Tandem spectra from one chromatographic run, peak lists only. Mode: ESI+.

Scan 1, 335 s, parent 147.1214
m/z 82.8927  51.64, 97.9323  44.10, 104.0714  46.25, 111.1051  63.48, 117.0452  49.48, 120.1071  52.71, 122.0804  66.67, 138.1227  55.94, 142.8566  54.87, 144.9871  100.00.

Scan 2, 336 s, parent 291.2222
m/z 133.0666  34.69, 135.0042  52.05, 142.1225  33.67, 160.1341  100.00, 161.1387  43.87, 179.0724  45.92, 212.8895  41.85, 273.2173  78.56, 289.0900  40.82, 289.2092  37.74.

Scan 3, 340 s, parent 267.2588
m/z 100.9944  37.89, 109.1046  46.31, 171.0084  49.46, 178.8562  6.32, 180.1765  33.69, 211.1074  46.31, 225.8060  28.42, 239.1400  35.79, 265.0566  42.11, 265.1498  100.00.

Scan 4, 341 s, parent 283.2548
m/z 114.0930  79.30, 162.0696  89.65, 206.2378  100.00, 239.1369  87.94, 241.0364  87.94, 250.9834  65.53, 253.0464  44.82, 262.9033  68.95, 265.2219  55.18, 281.2031  65.53.

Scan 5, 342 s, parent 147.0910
m/z 111.1009  39.65, 120.1118  45.04, 121.9725  66.65, 123.9607  37.84, 126.0432  45.04, 131.9608  39.65, 132.0716  36.94, 143.1278  84.67, 144.9861  47.75, 147.0935  100.00.

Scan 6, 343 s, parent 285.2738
m/z 79.0448  38.96, 117.0926  36.04, 155.8849  30.15, 184.9546  31.62, 191.1821  33.08, 196.0835  41.19, 215.0553  29.42, 240.2462  33.81, 243.0117  36.77, 285.2776  100.00.

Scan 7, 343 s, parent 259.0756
m/z 130.9654  28.56, 174.9896  39.28, 214.9882  28.56, 215.2012  20.72, 216.0223  22.85, 217.0942  30.00, 257.1115  34.28, 257.1817  31.42, 257.2463  100.00, 257.3014  26.44.

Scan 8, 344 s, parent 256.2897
m/z 103.0750  92.85, 193.9960  85.70, 196.9803  95.21, 214.0089  100.00, 235.0556  52.39, 237.2268  69.05, 242.0479  88.06, 254.1747  88.06.

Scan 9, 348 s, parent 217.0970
m/z 107.9851  52.79, 154.9843  30.55, 173.8411  50.00, 174.9938  50.00, 175.9913  55.57, 177.1019  52.79, 178.0566  100.00, 206.1579  47.21, 214.9444  34.73, 215.0523  69.45.

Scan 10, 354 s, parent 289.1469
m/z 98.0937  37.27, 106.9988  50.89, 115.0408  34.56, 116.1105  74.54, 142.0204  44.54, 146.1071  40.91, 160.1398  35.45, 172.8165  56.35, 233.0924  100.00, 271.2021  35.45.

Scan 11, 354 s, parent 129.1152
m/z 97.0382  48.88, 111.0442  100.00, 111.9688  77.78, 114.0950  93.31, 127.1133  82.23.

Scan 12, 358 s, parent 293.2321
m/z 112.9586  35.25, 127.0910  35.25, 160.1339  100.00, 161.1311  27.05, 172.0928  36.06, 186.9301  41.80, 273.2150  16.39, 291.2255  43.43.

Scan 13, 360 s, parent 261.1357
m/z 103.0770  100.00, 141.9303  80.85, 155.0016  100.00, 161.9809  100.00, 189.1267  95.72, 212.9301  63.83, 221.2007  68.06, 225.0262  93.63, 227.0428  95.72, 259.0743  74.48.

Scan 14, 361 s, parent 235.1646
m/z 95.0858  61.55, 116.0912  53.85, 151.1142  58.45, 174.9948  70.75, 196.9873  100.00, 208.0853  63.05, 212.0019  55.40, 216.1480  63.05, 229.9939  69.25.

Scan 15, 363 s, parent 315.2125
m/z 135.0019  100.00, 228.0335  25.53, 239.2355  80.83, 240.0673  74.50, 252.9705  85.11, 281.2900  78.72, 312.9537  48.95, 313.1822  80.83, 313.2211  87.22, 313.2741  91.50.

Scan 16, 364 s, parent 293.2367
m/z 116.0655  26.57, 160.1324  100.00, 160.2104  6.29, 161.1415  37.08, 177.0727  39.88, 273.2202  23.77, 274.2191  63.67, 291.1915  22.38.

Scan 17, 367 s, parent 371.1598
m/z 95.0878  41.36, 255.1274  31.57, 255.1496  27.81, 281.0431  28.56, 290.0754  35.33, 328.1918  30.08, 368.4388  27.08, 369.1955  28.56, 369.3561  29.32, 371.1620  100.00.

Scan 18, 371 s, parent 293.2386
m/z 123.1115  18.18, 142.1251  17.80, 160.1339  85.60, 203.1432  18.18, 203.9637  17.04, 223.0992  18.55, 237.2177  18.18, 276.0679  17.80, 285.9654  27.27, 293.2430  100.00.

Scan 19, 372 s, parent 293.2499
m/z 111.0505  43.45, 140.1109  42.74, 142.1251  36.53, 143.1327  36.53, 160.1335  100.00, 161.1386  33.79, 245.8618  37.92, 258.9978  35.85, 273.2144  76.53, 291.1137  39.31.

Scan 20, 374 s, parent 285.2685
m/z 153.0531  50.73, 181.1985  49.27, 196.0278  59.43, 200.9594  100.00, 216.2009  66.67, 217.0737  47.81, 223.8816  75.36, 224.1020  63.75, 243.1359  49.27, 246.9550  52.16.

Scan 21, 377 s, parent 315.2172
m/z 91.9625  87.49, 135.0019  100.00, 156.8454  92.48, 175.9148  97.48, 220.9138  97.48, 259.8021  87.49, 313.2389  64.98.

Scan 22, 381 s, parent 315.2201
m/z 149.0591  28.78, 185.9058  28.78, 195.9887  29.54, 221.0351  31.81, 224.8950  34.84, 259.0489  33.33, 271.0746  31.81, 313.2203  33.33, 313.2742  30.30, 315.2212  100.00.

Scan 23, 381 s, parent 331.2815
m/z 117.0948  71.63, 221.0291  50.00, 231.9023  55.42, 270.9599  43.24, 271.1991  58.11, 291.1644  45.95, 313.2680  100.00, 314.1836  54.05, 329.0812  59.47, 329.1335  63.53.

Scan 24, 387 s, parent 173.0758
m/z 132.0013  26.46, 133.0712  11.77, 136.9651  28.25, 155.1107  25.88, 156.1086  26.46, 159.1342  7.65, 164.0416  31.76, 171.1881  32.35, 173.0784  100.00.

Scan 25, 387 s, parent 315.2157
m/z 191.0363  86.77, 198.1566  84.91, 226.9949  81.14, 232.9763  67.90, 237.0092  98.08, 240.9345  73.59, 310.6731  100.00, 313.0805  58.47, 313.1509  69.82, 313.2437  77.37.

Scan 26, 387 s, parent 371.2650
m/z 192.9610  100.00, 267.0010  95.65, 281.2433  54.35, 327.1940  93.48, 328.9060  91.30, 354.3436  58.70, 369.2366  80.43, 369.2654  84.78, 369.2988  69.57, 369.3625  95.65.

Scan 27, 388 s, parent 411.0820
m/z 91.0982  100.00, 203.1800  64.60, 247.9316  70.79, 331.9845  73.86, 339.2137  72.30, 371.1695  73.86, 395.4054  64.60, 409.2196  84.62, 409.2800  64.60, 409.3686  83.05.

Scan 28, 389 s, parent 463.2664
m/z 189.0500  100.00, 210.1168  87.27, 215.0901  78.21, 229.1586  76.38, 357.2412  81.82, 369.1991  96.39, 400.2356  89.10, 419.3046  81.82, 439.2927  83.66, 453.2833  76.38.

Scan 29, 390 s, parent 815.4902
m/z 226.9468  80.60, 303.3229  64.48, 399.1693  80.60, 439.9186  62.89, 546.7864  62.89, 620.0182  83.84, 687.0424  100.00, 709.5861  67.71, 812.4955  72.54, 813.5510  69.35.

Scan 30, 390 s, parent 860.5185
m/z 201.0523  72.88, 315.0269  94.91, 451.1378  100.00, 472.9131  77.97, 501.9335  76.27, 510.9439  71.18, 581.1541  71.18, 732.8061  72.88, 754.1357  89.81, 805.5504  72.88.

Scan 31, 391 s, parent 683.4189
m/z 156.0786  76.59, 199.0931  65.63, 265.1570  68.74, 295.1130  64.07, 315.1717  62.52, 375.1881  65.63, 412.7816  85.93, 597.3287  60.93, 611.3669  64.07, 679.1988  100.00.

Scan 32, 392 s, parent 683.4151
m/z 142.0631  79.72, 199.0988  67.18, 200.0968  62.51, 331.1769  70.31, 399.2448  85.93, 487.8865  79.72, 552.1929  64.04, 609.2432  64.04, 639.9672  100.00, 668.9843  79.72.

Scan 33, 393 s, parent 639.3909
m/z 158.9685  83.65, 259.1225  96.38, 273.1196  87.27, 283.2660  98.19, 315.0095  89.08, 362.9171  81.84, 487.0081  83.65, 553.2901  100.00, 569.0709  90.88, 637.5383  83.65.

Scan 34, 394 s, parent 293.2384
m/z 149.9813  31.92, 160.1330  100.00, 161.1387  47.85, 179.8108  31.92, 197.0097  51.07, 226.9439  32.97, 241.9952  48.93, 252.1608  42.53, 273.2179  39.35, 278.2211  53.18.

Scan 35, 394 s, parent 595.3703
m/z 171.0683  88.65, 211.2029  79.20, 227.1298  86.76, 310.9116  90.50, 339.9984  90.50, 407.8479  82.98, 441.7573  86.76, 456.9516  100.00, 509.2795  90.50, 555.3168  94.28.

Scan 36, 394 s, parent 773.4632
m/z 495.9240  27.12, 648.4785  29.47, 656.8569  26.37, 660.2171  37.99, 730.4919  34.89, 732.1655  27.12, 737.7926  35.67, 761.1859  55.81, 770.5703  29.47, 771.4863  100.00.

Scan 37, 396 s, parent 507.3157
m/z 112.0510  100.00, 280.7997  86.98, 302.9005  76.10, 329.8668  93.52, 338.1956  89.12, 353.0114  80.44, 437.2309  95.66, 447.3841  80.44, 483.9433  80.44, 504.2684  97.86.

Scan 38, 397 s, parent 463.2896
m/z 154.0962  66.15, 231.0695  100.00, 317.0863  66.15, 335.8902  70.96, 349.9037  50.00, 381.8906  61.28, 400.1523  54.82, 401.9736  67.75, 404.0110  72.57, 427.2764  80.64.

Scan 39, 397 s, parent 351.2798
m/z 203.0751  51.12, 218.1775  48.88, 226.8121  36.67, 238.8879  32.23, 272.9323  46.66, 280.9330  30.00, 295.2570  44.43, 331.2924  64.45, 349.1917  100.00, 351.2823  41.11.

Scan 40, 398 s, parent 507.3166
m/z 234.2538  46.90, 270.8093  100.00, 296.3351  55.55, 426.2487  56.78, 435.2483  67.92, 447.1821  77.79, 449.2212  54.33, 449.7908  55.55, 460.2417  51.84, 463.9592  51.84.

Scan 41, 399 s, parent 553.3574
m/z 332.9752  28.27, 353.2133  25.00, 387.0608  28.27, 433.0051  27.17, 441.9331  26.10, 519.0054  25.00, 530.5113  29.35, 540.0186  29.88, 551.3557  100.00, 551.4548  27.71.

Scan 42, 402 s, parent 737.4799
m/z 132.9909  64.22, 311.3014  64.22, 488.9294  67.16, 524.8703  64.22, 618.9341  74.66, 690.9190  85.10, 694.7324  77.65, 712.9411  100.00, 718.1792  88.09, 734.8986  77.65.

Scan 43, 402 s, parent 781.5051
m/z 232.9126  74.01, 331.1802  69.97, 363.1789  100.00, 447.3421  79.98, 460.9294  79.98, 476.4385  74.01, 610.7626  78.01, 622.9012  86.00, 766.9677  74.01, 768.7488  78.01.

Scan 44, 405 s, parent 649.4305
m/z 135.0052  81.96, 245.1164  72.14, 272.1569  78.69, 300.9501  96.73, 312.8833  73.75, 577.7676  72.14, 589.1985  60.65, 627.9723  98.33, 637.8248  60.65, 647.4763  100.00.

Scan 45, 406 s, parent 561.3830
m/z 135.0019  62.79, 234.9732  51.28, 338.0090  51.28, 405.0197  56.42, 480.4736  61.53, 489.4707  52.56, 524.1638  55.12, 541.1940  51.28, 551.2026  100.00, 559.6727  58.98.

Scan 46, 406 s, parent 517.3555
m/z 132.9886  84.10, 191.0721  82.53, 219.0926  69.83, 267.0759  73.03, 379.1694  100.00, 425.1483  88.88, 454.9801  79.38, 459.8918  80.95, 481.1806  74.61, 507.5135  87.30.

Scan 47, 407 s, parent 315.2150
m/z 107.9665  89.85, 115.0217  79.62, 127.8865  71.46, 129.0707  73.50, 243.0831  89.85, 266.9783  85.71, 275.1032  75.56, 283.0652  100.00, 287.1478  93.91, 313.2159  89.85.

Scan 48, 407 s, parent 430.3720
m/z 195.9080  82.71, 264.9467  58.61, 284.7887  77.56, 311.1926  86.17, 311.2948  100.00, 344.1982  82.71, 387.1901  75.86, 389.2996  75.86, 427.2929  65.49, 428.7422  65.49.

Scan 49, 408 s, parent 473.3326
m/z 204.9511  81.02, 270.9719  82.77, 311.8774  89.64, 325.3321  100.00, 355.0371  87.95, 366.8935  89.64, 370.1981  94.82, 374.0562  81.02, 414.9763  87.95, 470.3896  81.02.

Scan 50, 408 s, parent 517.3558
m/z 116.1385  81.53, 137.9100  70.38, 270.3118  72.26, 279.9966  88.89, 315.0001  98.20, 359.2378  74.10, 450.1877  72.26, 474.1521  85.21, 478.2776  100.00, 483.6676  92.64.

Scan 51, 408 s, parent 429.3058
m/z 183.0569  71.67, 226.9560  100.00, 242.9435  70.02, 277.9093  76.68, 311.3014  71.67, 359.0229  56.68, 365.9259  68.38, 385.1916  60.01, 386.1687  61.69, 388.0951  81.68.

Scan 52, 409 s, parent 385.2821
m/z 216.1335  100.00, 295.1953  83.75, 339.9507  72.10, 340.9568  100.00, 365.9372  69.78, 370.1788  67.46, 381.0393  100.00, 382.9880  67.46, 383.1671  69.78, 383.3257  74.42.

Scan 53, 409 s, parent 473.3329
m/z 135.0065  64.14, 205.0422  77.36, 238.1348  60.36, 304.9577  71.71, 385.1447  98.14, 385.2032  66.06, 392.1553  66.06, 452.0515  66.06, 470.7866  100.00, 471.3265  69.85.

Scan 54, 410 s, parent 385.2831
m/z 135.0042  89.39, 253.1509  78.77, 269.0111  83.33, 293.1747  62.14, 323.8118  60.61, 346.2465  68.20, 367.2403  75.78, 383.2022  100.00, 383.2450  68.20, 383.3104  71.23.

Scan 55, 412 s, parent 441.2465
m/z 135.0066  63.26, 136.1652  100.00, 141.9518  80.90, 217.9454  82.36, 280.9965  85.30, 307.2243  58.85, 309.1983  63.26, 373.9446  61.79, 438.2135  55.91, 439.3599  73.55.

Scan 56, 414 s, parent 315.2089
m/z 116.9635  95.75, 135.0066  80.86, 196.9846  72.31, 228.8667  72.31, 230.9881  95.75, 260.1327  65.97, 262.0878  78.71, 273.0342  93.60, 313.1404  100.00, 313.2125  74.46.

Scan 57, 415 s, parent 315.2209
m/z 134.9996  71.08, 149.0639  88.86, 216.9388  84.43, 226.8420  100.00, 251.9808  84.43, 257.0062  91.08, 273.0999  60.00, 288.1703  64.43, 312.2606  62.22.

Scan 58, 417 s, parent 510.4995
m/z 322.8923  29.20, 359.9473  32.84, 374.9458  39.40, 376.8711  30.66, 404.7594  29.20, 429.1337  32.84, 473.2988  30.66, 507.3286  35.03, 508.3238  29.20, 508.5844  100.00.

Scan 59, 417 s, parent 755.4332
m/z 401.9097  85.97, 484.9506  100.00, 620.4696  75.99, 663.0069  81.97, 666.8915  75.99, 695.4246  81.97, 708.9188  85.97, 709.0300  92.00, 731.4550  79.99, 734.0515  83.99.

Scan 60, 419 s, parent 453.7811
m/z 208.8497  83.33, 240.9284  66.67, 320.0129  100.00, 325.1848  77.14, 365.1573  72.93, 369.2185  75.00, 371.1635  70.83, 381.3152  77.14, 385.1636  75.00, 416.2745  85.47.

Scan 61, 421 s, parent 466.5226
m/z 135.0043  68.44, 257.9483  63.17, 311.1400  100.00, 357.0010  63.17, 363.1865  63.17, 372.8257  64.94, 382.9220  85.97, 431.2760  75.48, 446.2359  85.97, 463.3209  78.97.

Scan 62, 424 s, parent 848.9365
m/z 300.1085  35.45, 304.9752  45.46, 329.8886  50.93, 727.0380  44.56, 774.6696  36.35, 775.0962  39.09, 789.9203  45.46, 807.9957  100.00, 840.2292  58.20, 846.2275  41.82.

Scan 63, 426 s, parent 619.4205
m/z 260.9491  62.35, 348.2678  67.55, 353.2247  81.86, 368.3550  59.77, 371.2328  66.26, 444.0191  62.35, 470.8387  67.55, 482.2945  77.95, 530.4106  74.04, 542.6627  100.00.

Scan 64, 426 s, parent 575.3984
m/z 215.0612  100.00, 270.9830  70.93, 310.8522  69.12, 326.9098  61.85, 359.0343  80.05, 454.2716  60.05, 459.0856  63.66, 498.1427  70.93, 504.9302  65.46, 511.9617  92.78.

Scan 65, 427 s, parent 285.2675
m/z 132.9841  61.42, 186.0253  64.92, 192.1824  77.21, 195.1817  100.00, 213.0755  54.41, 215.1926  68.43, 241.2437  50.91, 267.0109  78.98, 283.1925  54.41, 283.2527  73.70.

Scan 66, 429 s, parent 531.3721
m/z 269.9913  71.91, 312.8730  59.37, 329.1661  68.78, 345.3845  100.00, 382.0502  62.51, 401.8980  57.81, 414.9563  57.81, 443.2353  65.64, 489.9906  60.94, 516.4291  78.12.

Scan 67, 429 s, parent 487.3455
m/z 214.9387  70.97, 296.1092  80.66, 306.9629  70.97, 323.1786  93.54, 328.9712  72.61, 359.2003  77.43, 393.0152  100.00, 398.8240  70.97, 415.0738  79.07, 485.2622  87.12.

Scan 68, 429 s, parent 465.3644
m/z 271.2583  50.63, 297.1477  51.90, 311.1751  83.54, 341.9830  58.25, 372.9602  55.71, 377.8725  63.28, 394.2194  55.71, 413.8058  62.01, 463.1338  77.20, 463.3212  100.00.

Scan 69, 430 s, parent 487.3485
m/z 200.9001  90.96, 206.9845  76.41, 293.9419  80.05, 307.9711  100.00, 308.9463  78.23, 352.3199  98.18, 375.2039  74.59, 396.9660  89.14, 427.9553  90.96, 485.2812  76.41.

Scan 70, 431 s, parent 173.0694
m/z 90.9576  100.00, 107.9644  75.89, 112.9650  84.52, 130.0378  48.29, 154.9570  29.32, 156.9626  69.00.

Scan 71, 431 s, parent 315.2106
m/z 114.9470  81.60, 135.0042  85.72, 162.9118  59.17, 174.0878  89.79, 190.0474  73.48, 223.1347  89.79, 261.1799  59.17, 295.3253  71.45, 313.2143  100.00, 313.3382  100.00.

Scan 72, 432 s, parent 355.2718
m/z 237.0459  55.14, 239.0816  61.54, 262.9808  52.57, 302.0316  55.14, 313.2953  91.03, 314.2881  98.74, 315.2320  53.88, 331.3067  53.88, 338.3398  100.00, 353.3141  69.25.

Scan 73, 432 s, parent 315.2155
m/z 178.9579  100.00, 200.8577  80.84, 209.7853  48.96, 276.9512  46.82, 277.2129  93.63, 313.2107  100.00, 313.2846  57.47.

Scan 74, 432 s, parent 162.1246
m/z 88.0919  40.50, 98.9609  23.96, 131.0610  25.61, 146.0861  100.00, 147.1120  39.67, 153.1662  45.46, 162.1261  76.03.

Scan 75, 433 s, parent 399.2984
m/z 135.0042  74.01, 265.9614  100.00, 267.1961  75.99, 280.9663  54.00, 338.8399  46.00, 357.1474  67.99, 357.9339  62.03, 373.2213  56.02, 397.3229  66.00.

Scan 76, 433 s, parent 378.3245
m/z 101.8964  100.00, 135.0031  61.43, 242.9341  54.40, 275.2384  59.66, 297.8202  63.16, 321.1637  43.87, 334.9789  50.90, 335.2449  64.92, 343.2167  59.66, 375.7244  80.75.

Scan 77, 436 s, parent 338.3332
m/z 107.0854  73.33, 123.1158  81.64, 144.9118  68.33, 165.1701  100.00, 212.2049  90.01, 237.2605  90.01, 238.0459  88.32, 296.1878  81.64, 321.3156  75.02, 323.2249  73.33.

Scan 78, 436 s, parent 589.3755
m/z 187.0608  44.17, 260.9389  60.46, 262.8325  43.02, 304.9474  47.68, 378.3280  40.70, 411.1946  65.10, 462.9525  45.36, 526.1932  47.68, 572.5085  45.36, 583.9741  100.00.

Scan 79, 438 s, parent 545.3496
m/z 135.0065  93.26, 157.0973  72.89, 270.9763  78.00, 315.8755  91.56, 428.2684  84.74, 480.9928  100.00, 481.2766  78.00, 498.4794  69.48, 500.8155  74.59, 521.8154  67.81.

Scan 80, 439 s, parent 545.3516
m/z 135.0040  64.39, 261.1026  83.02, 279.7067  94.89, 296.9072  84.75, 353.2242  89.86, 377.9997  67.81, 483.1990  69.50, 487.8206  72.88, 500.4900  98.27, 501.0110  100.00.

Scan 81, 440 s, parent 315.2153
m/z 156.9949  77.04, 214.9384  57.39, 245.1443  59.01, 257.1975  100.00, 313.1154  37.71, 313.2256  63.95.

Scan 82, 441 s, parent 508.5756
m/z 124.0803  31.79, 135.0047  25.83, 288.9307  29.15, 422.0024  27.15, 438.8298  33.11, 460.9417  28.47, 487.8294  29.81, 506.1152  26.49, 506.5586  29.15, 508.5740  100.00.

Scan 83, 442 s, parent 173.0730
m/z 80.0708  91.54, 91.9740  84.77, 100.0209  72.87, 132.0356  69.49, 140.0707  67.79, 166.2024  100.00, 171.0684  83.08.

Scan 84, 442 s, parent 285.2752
m/z 143.1064  22.84, 201.1399  29.00, 214.9210  35.18, 227.1988  26.54, 249.2620  28.39, 264.9369  23.46, 265.2512  28.39, 270.9173  32.71, 283.2784  22.84, 285.2792  100.00.

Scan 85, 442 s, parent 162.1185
m/z 122.0538  82.67, 125.9896  71.16, 133.0712  86.53, 145.1035  100.00, 145.9870  65.38, 146.0858  50.00, 153.9603  67.29.

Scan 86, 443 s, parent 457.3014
m/z 259.9689  67.24, 295.1919  53.44, 307.8908  65.52, 308.9883  55.19, 356.8692  55.19, 368.1333  55.19, 381.7195  55.19, 415.2479  100.00, 415.2925  55.19, 426.9514  74.12.

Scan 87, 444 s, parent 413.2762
m/z 144.9692  82.64, 149.1367  68.13, 170.0755  56.54, 272.1765  63.80, 344.9996  84.07, 353.1682  66.71, 379.2544  82.64, 397.1840  53.63, 411.3308  62.34, 411.3578  100.00.

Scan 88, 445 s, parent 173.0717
m/z 113.0834  91.15, 130.9653  100.00.

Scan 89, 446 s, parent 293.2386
m/z 102.0894  19.64, 142.1238  26.20, 158.9685  23.80, 160.1357  100.00, 161.1312  17.26, 162.2115  11.90, 214.9618  27.98, 257.0316  27.98, 283.2592  13.70, 293.2395  59.52.

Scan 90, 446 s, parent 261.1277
m/z 259.0840  29.42, 259.1147  24.51, 261.1309  100.00.

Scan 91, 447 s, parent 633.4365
m/z 146.0904  52.41, 210.1170  53.33, 219.9594  41.92, 284.9028  37.16, 373.1791  44.75, 525.0753  37.16, 528.9036  40.97, 565.1281  42.88, 629.9395  37.16, 630.4341  100.00.

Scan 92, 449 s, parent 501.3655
m/z 134.9995  100.00, 141.1254  71.13, 152.0084  80.73, 363.2658  73.05, 368.1598  76.89, 384.9219  98.08, 411.9973  92.26, 413.2418  82.65, 453.8768  80.73, 499.7958  90.33.

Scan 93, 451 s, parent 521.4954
m/z 228.9931  76.81, 281.0531  85.75, 385.8871  62.52, 389.1700  69.69, 437.2350  91.11, 439.3598  76.81, 465.2760  87.52, 511.9974  100.00, 518.3618  71.46, 519.0914  62.52.

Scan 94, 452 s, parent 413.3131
m/z 115.9563  35.73, 133.0897  34.94, 276.9316  41.27, 282.9247  29.38, 319.2090  46.83, 331.2382  30.17, 347.1620  40.48, 371.1791  32.54, 411.3399  100.00, 411.6832  38.10.

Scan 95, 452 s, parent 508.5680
m/z 238.8203  75.00, 259.0842  88.65, 284.3490  84.10, 299.3472  79.55, 316.7924  77.30, 355.2697  100.00, 371.1101  88.65, 391.1907  84.10, 407.2055  77.30, 467.3433  97.75.

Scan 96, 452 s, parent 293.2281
m/z 106.0480  17.17, 121.0622  16.03, 149.1174  18.32, 155.0191  15.27, 157.9441  14.51, 160.1326  100.00, 252.1516  19.47, 273.2185  14.12, 291.1917  14.88, 291.2325  17.17.

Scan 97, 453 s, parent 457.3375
m/z 337.3325  97.57, 343.9288  100.00, 349.9633  85.39, 366.3029  73.20, 454.3267  95.14, 455.1669  46.36, 455.2476  97.57.

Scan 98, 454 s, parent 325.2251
m/z 147.9194  8.95, 149.0129  86.57, 184.9790  44.80, 243.8501  47.76, 264.9694  65.70, 267.2678  67.15, 279.7070  31.35, 285.2832  100.00, 286.2784  65.70, 307.2034  10.45.

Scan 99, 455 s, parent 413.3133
m/z 120.9899  50.00, 206.9216  44.88, 211.0730  46.18, 252.8694  43.58, 278.9488  41.02, 300.9400  42.32, 366.8213  73.07, 396.4233  48.74, 411.3407  100.00, 411.3805  51.30.

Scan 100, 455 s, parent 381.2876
m/z 137.1306  93.18, 204.0803  88.62, 215.0467  77.24, 252.2622  61.35, 259.8279  70.42, 315.6564  22.72, 342.8300  81.80, 345.0666  100.00, 379.1463  59.10, 379.3439  61.35.

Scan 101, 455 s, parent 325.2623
m/z 129.9880  60.48, 173.2095  45.67, 177.1629  55.53, 243.8843  45.67, 260.1295  75.29, 267.2763  100.00, 272.8930  44.45, 283.2495  43.20, 285.2781  81.49, 286.2921  50.62.

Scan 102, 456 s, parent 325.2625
m/z 97.1050  76.49, 143.0351  68.65, 199.1721  68.65, 230.9428  68.65, 254.2130  100.00, 264.0083  88.27, 267.2679  78.43, 285.2742  62.76, 294.9529  70.59, 323.1822  70.59.

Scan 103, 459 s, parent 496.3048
m/z 135.8797  17.71, 273.9557  21.35, 362.9308  17.19, 408.9294  18.75, 457.8158  18.75, 474.1998  20.84, 482.8933  32.30, 494.5674  100.00, 494.7949  24.48, 496.3110  96.88.

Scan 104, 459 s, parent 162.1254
m/z 116.1042  45.93, 122.1044  29.73, 145.0796  62.16, 146.0813  100.00, 147.0855  62.16, 154.1728  56.76.

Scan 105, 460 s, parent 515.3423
m/z 154.0938  97.87, 173.0837  78.72, 250.9237  85.12, 372.1151  95.79, 376.9793  78.72, 397.2279  89.39, 433.2329  78.72, 475.9044  100.00, 499.8808  78.72, 513.3584  93.66.

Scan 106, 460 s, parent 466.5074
m/z 174.9291  74.51, 295.2194  62.74, 326.2408  66.67, 333.9455  62.74, 380.2552  100.00, 400.9330  64.72, 415.2724  60.80, 437.2268  78.44, 463.7835  74.51, 464.2808  72.57.

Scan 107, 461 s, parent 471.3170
m/z 134.9996  71.91, 242.8412  64.92, 244.9732  54.38, 262.1426  57.90, 303.1153  56.14, 394.2232  100.00, 429.3811  52.65, 456.4670  50.88, 468.2337  59.63, 469.3889  45.62.

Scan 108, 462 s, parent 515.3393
m/z 226.9560  100.00, 242.9714  40.36, 275.8166  68.44, 376.9716  54.39, 377.3426  100.00, 379.3516  66.67, 475.4444  85.95, 482.8059  80.72, 513.3584  96.45.

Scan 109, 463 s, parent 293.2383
m/z 141.1090  25.40, 142.1226  59.98, 158.1167  24.32, 160.1321  100.00, 185.8978  23.24, 223.0992  22.17, 226.9624  22.71, 250.0231  29.74, 273.2162  22.17, 291.2274  49.20.

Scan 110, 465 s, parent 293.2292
m/z 140.1108  18.84, 156.8928  22.22, 160.1344  100.00, 160.1827  5.80, 161.1351  12.56, 161.8215  9.18, 226.9500  10.63, 273.2212  34.79, 291.1407  21.25.

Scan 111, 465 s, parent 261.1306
m/z 117.9599  15.08, 173.0706  24.62, 191.9975  18.59, 199.1383  22.61, 203.0609  17.59, 219.1692  25.12, 238.1595  24.62, 259.0828  38.18, 259.2507  19.59, 261.1321  100.00.

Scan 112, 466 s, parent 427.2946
m/z 163.0413  16.09, 226.9498  15.71, 322.3273  14.94, 334.6548  19.92, 351.6851  16.48, 367.0495  17.63, 383.3462  15.32, 425.1480  16.48, 425.2859  15.71, 427.2994  100.00.

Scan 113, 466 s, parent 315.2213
m/z 129.0502  55.81, 134.0486  55.81, 196.0053  68.82, 214.9064  41.53, 231.1633  51.95, 245.0758  79.16, 254.1936  85.68, 276.0841  53.22, 313.2130  100.00, 313.2846  53.22.

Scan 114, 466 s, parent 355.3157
m/z 129.0732  38.53, 129.0887  56.30, 216.9387  39.99, 240.2214  27.42, 266.1301  34.08, 310.8273  28.88, 313.2839  49.63, 314.2895  28.88, 331.2983  100.00, 353.3627  35.55.

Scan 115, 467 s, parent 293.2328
m/z 96.0858  30.25, 100.0766  27.68, 142.1254  25.65, 160.1373  100.00, 198.0164  25.13, 199.9196  23.08, 223.7593  22.57, 272.9353  21.03, 273.2266  75.39, 291.2241  23.60.

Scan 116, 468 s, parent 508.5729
m/z 173.0783  12.57, 374.2637  11.71, 377.9030  10.00, 417.8267  9.14, 438.1964  13.15, 438.9508  13.71, 447.8048  13.71, 463.1190  11.71, 464.9237  11.15, 508.5805  100.00.

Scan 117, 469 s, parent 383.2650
m/z 253.8791  61.64, 268.2573  37.21, 277.9420  50.00, 295.1984  70.92, 313.1998  53.49, 315.0283  51.18, 349.3524  50.00, 353.2951  56.97, 375.3422  48.85, 381.2932  100.00.

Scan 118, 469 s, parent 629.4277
m/z 177.1149  100.00, 216.9268  41.75, 256.2312  48.54, 288.9238  49.51, 312.8266  43.69, 353.7104  43.69, 379.8123  64.11, 596.0625  51.46, 626.5658  56.31, 627.3568  48.54.

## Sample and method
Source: Homo sapiens
Mass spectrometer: maXis
Study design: Skin swabs from many body sites of two healthy volunteers were analysed by LC-MS/MS to map the molecular composition of the skin surface in 3D. Beauty products used by the subjects and blanks are also included.
Material: skin swab
Method: electrospray ionization (positive), C18 reverse phase, maXis Impact
Clinical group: healthy
Extract: ethanol-water (1:1)
Title: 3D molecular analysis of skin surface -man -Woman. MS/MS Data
